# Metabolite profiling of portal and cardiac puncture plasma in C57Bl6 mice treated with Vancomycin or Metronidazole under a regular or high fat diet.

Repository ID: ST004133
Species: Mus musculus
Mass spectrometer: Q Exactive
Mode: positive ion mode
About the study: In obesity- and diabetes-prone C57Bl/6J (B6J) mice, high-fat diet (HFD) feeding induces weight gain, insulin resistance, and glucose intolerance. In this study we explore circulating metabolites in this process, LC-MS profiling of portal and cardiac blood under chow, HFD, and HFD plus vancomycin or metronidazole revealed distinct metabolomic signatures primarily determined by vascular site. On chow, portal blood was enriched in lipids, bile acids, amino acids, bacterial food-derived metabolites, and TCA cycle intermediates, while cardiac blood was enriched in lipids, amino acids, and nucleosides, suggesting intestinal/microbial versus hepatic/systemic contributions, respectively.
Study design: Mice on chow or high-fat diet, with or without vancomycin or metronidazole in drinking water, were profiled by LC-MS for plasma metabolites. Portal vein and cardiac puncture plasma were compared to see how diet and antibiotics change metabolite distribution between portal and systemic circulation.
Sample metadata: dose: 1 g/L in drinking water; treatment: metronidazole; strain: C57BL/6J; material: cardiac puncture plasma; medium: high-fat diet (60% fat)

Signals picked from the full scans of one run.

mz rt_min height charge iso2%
629.380 9.11 2.1e5 - -
158.039 9.11 1.8e5 - -
276.201 9.12 2.0e6 1 -
628.377 9.13 5.4e5 - -
100.075 9.14 2.1e5 - -
144.981 9.15 4.6e5 - -
159.123 9.16 1.2e6 - -
672.905 9.16 7.7e5 - -
146.979 9.16 2.9e5 - -
141.113 9.16 2.5e5 - -
157.169 9.17 1.1e6 - -
278.216 9.17 5.2e5 1 -
672.403 9.18 1.2e6 1 2
208.038 9.18 4.9e5 - -
102.127 9.19 2.8e6 - -
157.169 9.19 1.9e6 - -
119.089 9.19 1.8e6 - -
84.959 9.20 7.4e5 - -
214.084 9.20 2.3e5 - -
243.181 9.20 2.7e5 2 -
158.172 9.20 1.8e5 - -
140.105 9.21 4.4e5 - -
229.117 9.22 2.6e5 - -
102.127 9.23 2.7e6 - -
112.086 9.23 4.8e5 - -
174.134 9.24 7.2e5 1 -
214.084 9.25 2.0e5 - -
241.029 9.26 3.4e5 1 -
175.108 9.26 1.9e5 - -
396.280 9.26 1.8e5 1 -
95.060 9.27 2.1e5 - -
113.090 9.27 2.0e5 - -
140.606 9.27 7.9e5 - -
279.202 9.27 5.5e5 1 -
140.603 9.28 1.9e5 - -
694.415 9.29 9.4e5 1 5
371.210 9.29 3.6e5 1 -
116.070 9.30 4.1e5 - -
349.228 9.30 2.7e6 1 1
197.100 9.30 1.3e6 1 -
